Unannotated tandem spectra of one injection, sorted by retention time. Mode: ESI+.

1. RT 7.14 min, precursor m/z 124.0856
124.0857 : 100
123.0466 : 15

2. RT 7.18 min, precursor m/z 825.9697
825.9796 : 100
340.1786 : 26
257.1080 : 22
558.2133 : 21
619.3356 : 17
449.9529 : 15
769.4828 : 13
581.9494 : 12
693.9896 : 10
497.2837 : 9
582.9423 : 9
785.0065 : 9
441.2088 : 6
739.4275 : 5

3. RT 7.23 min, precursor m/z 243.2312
243.2277 : 100
106.9499 : 11
187.1728 : 9
205.1843 : 9
135.1202 : 8
99.1128 : 7
117.0895 : 7
223.2017 : 4

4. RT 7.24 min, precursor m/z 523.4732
523.4706 : 100
175.1488 : 17
193.0849 : 15
353.2526 : 14
509.4177 : 14
191.0714 : 11
291.1274 : 10
347.1859 : 9
150.1678 : 8
432.1933 : 8
465.1964 : 8
465.0115 : 7
520.1089 : 4
422.2440 : 3

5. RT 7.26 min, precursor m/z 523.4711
523.4706 : 100
428.9984 : 16
207.2094 : 12
204.9600 : 11
142.9345 : 9
225.2307 : 9
463.1680 : 8
521.5252 : 8
513.9294 : 6

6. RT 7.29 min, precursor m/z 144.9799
121.9668 : 100
144.9816 : 58
86.0963 : 27
131.9617 : 17

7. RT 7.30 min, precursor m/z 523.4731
523.4663 : 100
137.1330 : 13
95.0878 : 13
267.1294 : 11
125.1374 : 8
403.0749 : 8
364.9911 : 7
272.1973 : 6
385.1876 : 6
461.2523 : 6
221.1530 : 6
495.8409 : 5
207.2146 : 5
256.8744 : 4

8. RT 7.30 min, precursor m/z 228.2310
228.2321 : 100
97.1009 : 16

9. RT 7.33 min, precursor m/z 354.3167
331.2959 : 100
332.3050 : 38
133.0630 : 26
101.0354 : 26
135.1130 : 22
139.0704 : 22
231.1388 : 19
333.3001 : 17
133.0816 : 16
313.2935 : 14
352.1549 : 10

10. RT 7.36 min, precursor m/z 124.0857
124.0861 : 100
123.9605 : 19
122.8920 : 3

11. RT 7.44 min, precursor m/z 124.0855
124.0845 : 100
123.9660 : 19
123.0836 : 19

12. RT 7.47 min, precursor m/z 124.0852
124.0862 : 100
115.9598 : 2

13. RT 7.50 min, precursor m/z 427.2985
427.3030 : 100
408.2911 : 17
294.1748 : 12
232.0508 : 6
188.9140 : 4

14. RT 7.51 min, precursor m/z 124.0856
124.0846 : 100
115.9610 : 9

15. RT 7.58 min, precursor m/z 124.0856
124.0848 : 100
123.0774 : 15
123.9604 : 5
123.1044 : 5

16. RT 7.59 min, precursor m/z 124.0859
124.0856 : 100
97.0684 : 5

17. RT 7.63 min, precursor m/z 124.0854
124.0862 : 100
108.0649 : 11

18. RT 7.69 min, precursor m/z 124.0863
124.0850 : 100
117.9532 : 7

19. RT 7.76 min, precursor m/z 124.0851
124.0854 : 100
124.0399 : 10
123.0852 : 2
124.3216 : 2

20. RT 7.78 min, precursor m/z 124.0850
124.0869 : 100
123.9639 : 20
123.0889 : 10
124.0380 : 7
123.0694 : 5

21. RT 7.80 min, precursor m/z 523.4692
523.4658 : 100
381.2917 : 24
111.1144 : 16
172.9626 : 15
299.2419 : 15
95.0899 : 12
475.8818 : 8
384.3242 : 7
521.3268 : 7
520.7446 : 6
128.1435 : 5
137.1272 : 3

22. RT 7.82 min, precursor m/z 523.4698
523.4683 : 100
381.2931 : 19
382.3109 : 18
521.2538 : 16
495.2321 : 9
225.2198 : 7
511.2644 : 6
520.8030 : 5

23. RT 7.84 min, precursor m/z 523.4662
523.4657 : 100
137.1315 : 54
382.2937 : 27
381.2943 : 26
95.0855 : 24
383.3088 : 22
151.1411 : 20
109.0980 : 20
152.1366 : 19
165.9184 : 17
521.3072 : 15
389.1806 : 14
455.2791 : 11
240.9378 : 10

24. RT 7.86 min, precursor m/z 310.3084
310.3040 : 100
270.2823 : 38
81.0707 : 21
293.2914 : 17
97.0657 : 15
294.2834 : 15
277.2784 : 14
289.2702 : 13
185.1704 : 11
308.2068 : 11
271.2023 : 7
271.2563 : 7

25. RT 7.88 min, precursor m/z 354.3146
331.3014 : 100
332.3008 : 79
313.2875 : 34
107.9627 : 31
314.2987 : 22
223.0458 : 20
113.0803 : 19
228.9838 : 19
352.3518 : 16
191.8481 : 16
296.8968 : 15
333.3035 : 14

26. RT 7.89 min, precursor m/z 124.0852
124.0864 : 100
124.0358 : 10
123.9689 : 6
123.0864 : 4
123.9489 : 4

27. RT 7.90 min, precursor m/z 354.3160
354.3148 : 100
331.2991 : 39
249.0991 : 28
313.3208 : 26
332.3063 : 22
352.3023 : 20
349.3137 : 19
285.2592 : 16
351.3120 : 13
226.0900 : 5

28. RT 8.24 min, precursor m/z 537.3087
537.3099 : 100
197.0601 : 15
299.3138 : 12
417.0632 : 12
311.1524 : 11
184.8836 : 9
282.2635 : 7
86.0687 : 6
501.0487 : 5
225.0370 : 4
235.1625 : 3

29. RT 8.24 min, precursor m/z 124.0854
124.0865 : 100
124.0392 : 6

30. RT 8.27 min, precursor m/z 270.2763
270.2798 : 100
252.2635 : 8

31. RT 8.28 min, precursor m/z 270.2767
270.2758 : 100
238.2784 : 4

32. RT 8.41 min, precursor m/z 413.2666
413.2662 : 100
127.1106 : 17
267.2636 : 15
109.0984 : 13
159.0650 : 13
212.1559 : 11
326.1502 : 11
178.0096 : 10
379.1891 : 10
192.1759 : 8
231.2040 : 7
279.2667 : 6
301.1470 : 5
411.3567 : 4

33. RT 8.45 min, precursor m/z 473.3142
473.3088 : 100
361.1941 : 89
417.2586 : 67
471.3180 : 56
305.1362 : 30
249.0699 : 28
362.1917 : 28
250.0697 : 17
417.1930 : 14
305.8447 : 14
419.2591 : 13
213.0153 : 12
418.1985 : 12
427.1602 : 10

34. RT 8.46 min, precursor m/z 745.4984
745.5082 : 100
195.0015 : 83
117.0899 : 30
233.1750 : 22
359.0474 : 19
409.0028 : 18
271.1118 : 16
216.1357 : 14
269.1399 : 14
194.9658 : 13
297.1185 : 13
261.1702 : 13
661.9027 : 12
277.1364 : 11

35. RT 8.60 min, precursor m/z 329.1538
329.1561 : 100
91.0108 : 21
286.1411 : 19
99.0787 : 18
175.1436 : 15
190.9047 : 15
217.8786 : 15
327.1513 : 14
261.9311 : 13
265.2528 : 12
162.9109 : 12
313.0622 : 12
327.0523 : 11
309.3211 : 10

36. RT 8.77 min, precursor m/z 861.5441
527.3016 : 100
415.1758 : 90
693.3638 : 85
471.2390 : 54
749.4186 : 47
694.3688 : 37
472.2501 : 35
731.4006 : 33
163.1105 : 29
638.2958 : 23
637.3108 : 23
365.1858 : 23
675.3547 : 21
159.0781 : 21

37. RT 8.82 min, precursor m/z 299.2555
241.1406 : 100
186.9873 : 86
136.0504 : 62

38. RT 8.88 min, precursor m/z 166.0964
166.0950 : 100
135.9710 : 7

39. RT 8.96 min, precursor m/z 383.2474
342.2211 : 100
344.2184 : 38
192.1428 : 15
315.2026 : 13
245.1369 : 12
318.2121 : 11
333.2158 : 10
230.1483 : 10
343.1995 : 10
316.2176 : 9
217.0910 : 9
175.1207 : 9
117.0688 : 8
285.8150 : 7

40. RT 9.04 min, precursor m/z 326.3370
324.1524 : 100
102.0704 : 59
261.8879 : 58
137.0558 : 54
251.1480 : 54
256.2558 : 52
125.0986 : 46
234.9106 : 41
307.2260 : 40
324.2622 : 40
284.9115 : 36
254.1829 : 22
242.0147 : 21

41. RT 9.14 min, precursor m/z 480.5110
480.5055 : 100
292.1473 : 10
256.2646 : 8
226.2183 : 8
239.1637 : 7
149.1366 : 6
461.4238 : 6
383.2644 : 5
430.0378 : 3

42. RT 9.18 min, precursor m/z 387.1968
329.3278 : 100
342.1988 : 87
341.1937 : 75
385.3830 : 66
251.0079 : 63
349.2030 : 63
237.1206 : 59
328.3144 : 47

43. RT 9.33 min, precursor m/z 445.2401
445.2380 : 100
159.1102 : 23
443.2866 : 20
400.2343 : 7

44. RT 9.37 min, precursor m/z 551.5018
551.4995 : 100
95.0847 : 11
111.1197 : 8
98.1043 : 7
321.1572 : 7
169.0462 : 6
123.1179 : 6
225.2172 : 6
129.1271 : 5
282.2887 : 5
97.1031 : 5
222.0468 : 5
195.1397 : 4
375.0983 : 4

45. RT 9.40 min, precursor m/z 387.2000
387.1953 : 100
385.2552 : 32
341.1892 : 24
363.8021 : 13
299.1480 : 13
283.1403 : 13
326.1799 : 7
250.9904 : 4

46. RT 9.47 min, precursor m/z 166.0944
166.0967 : 100
165.1149 : 8
165.1404 : 8
165.0859 : 4
166.1550 : 4

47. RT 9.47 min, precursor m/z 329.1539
326.9812 : 100
305.0888 : 96
270.2639 : 89
183.0631 : 76
286.1306 : 22

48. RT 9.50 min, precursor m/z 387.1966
387.1921 : 100
385.2522 : 32
384.2650 : 27
197.0663 : 24
123.0364 : 20
211.0862 : 19
177.0455 : 16
329.1943 : 13
295.1759 : 11
339.3491 : 5

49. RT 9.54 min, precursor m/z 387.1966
387.1994 : 100
341.1926 : 26
385.2278 : 18
195.2137 : 9
196.8008 : 7
385.1876 : 7
194.8766 : 3

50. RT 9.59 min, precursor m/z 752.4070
709.3807 : 100
710.3840 : 73
711.3781 : 52
712.3723 : 25
695.3292 : 16
694.3425 : 15
693.3425 : 14
713.3715 : 12
696.3353 : 10
579.5422 : 9
709.2557 : 9
471.1379 : 8
387.2117 : 7
711.3141 : 7

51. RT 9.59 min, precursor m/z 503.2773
503.2842 : 100
281.2635 : 19
395.3509 : 16
464.9727 : 13
420.2893 : 13
501.3542 : 12
265.0792 : 12

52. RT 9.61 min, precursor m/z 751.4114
709.3793 : 100
711.3779 : 65
710.3805 : 36
712.3804 : 21
695.3390 : 13
693.3476 : 12
315.0555 : 8
333.0627 : 8
472.1592 : 6
415.2066 : 6
508.9692 : 5
748.5560 : 5
488.1288 : 5
712.2996 : 5

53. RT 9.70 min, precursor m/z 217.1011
217.1020 : 100
135.0328 : 22
133.9353 : 17

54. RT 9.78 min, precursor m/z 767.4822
767.4753 : 100
198.9714 : 65
216.9967 : 12
498.2225 : 12
101.0964 : 12
593.5500 : 12
233.1679 : 11
503.2673 : 10
551.5181 : 10
497.1998 : 9
495.8708 : 9
117.0893 : 9
424.1941 : 9
537.4734 : 8

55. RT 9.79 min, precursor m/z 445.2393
445.2363 : 100
217.0020 : 16
239.1227 : 16
400.2321 : 15
430.0882 : 11
99.0467 : 5
443.2908 : 4

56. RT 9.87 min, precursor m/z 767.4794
767.4828 : 100
198.9752 : 79
198.9459 : 12
216.9752 : 11
287.1953 : 10
503.2754 : 8
315.2140 : 7
694.4636 : 6
507.2474 : 6
299.2519 : 6
497.2147 : 5
190.9622 : 5
751.4768 : 5
369.7961 : 4

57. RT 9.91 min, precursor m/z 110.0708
110.0695 : 100
82.9367 : 21

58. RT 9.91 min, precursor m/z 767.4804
767.4777 : 100
198.9719 : 48
226.9476 : 34
216.9851 : 12
498.8967 : 12
430.9098 : 10
176.9909 : 9
362.9254 : 6
566.8635 : 6
634.8749 : 5
294.9321 : 5
566.8928 : 4
497.2162 : 4
357.9004 : 4

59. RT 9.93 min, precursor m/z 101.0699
101.0705 : 100
100.1100 : 13

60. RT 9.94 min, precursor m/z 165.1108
165.1118 : 100
148.0846 : 22
124.0868 : 9
84.9364 : 7

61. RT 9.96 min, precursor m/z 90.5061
88.0037 : 100
86.9888 : 91
89.0032 : 89
78.9949 : 85

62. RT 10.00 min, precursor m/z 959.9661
959.9649 : 100
308.9320 : 6
957.9697 : 5
871.3035 : 5
871.5195 : 5
112.0472 : 4
277.9778 : 4
704.5966 : 4
534.7365 : 4
284.9188 : 3
292.8422 : 3
674.3307 : 3
864.6589 : 3
889.4741 : 3

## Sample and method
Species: Staphylococcus aureus
Mass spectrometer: maXis
This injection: material: bacterial isolate extract; extract: ethyl acetate/methanol 50/50, SPE Oasis HLB; clinical group: atopic dermatitis
Project: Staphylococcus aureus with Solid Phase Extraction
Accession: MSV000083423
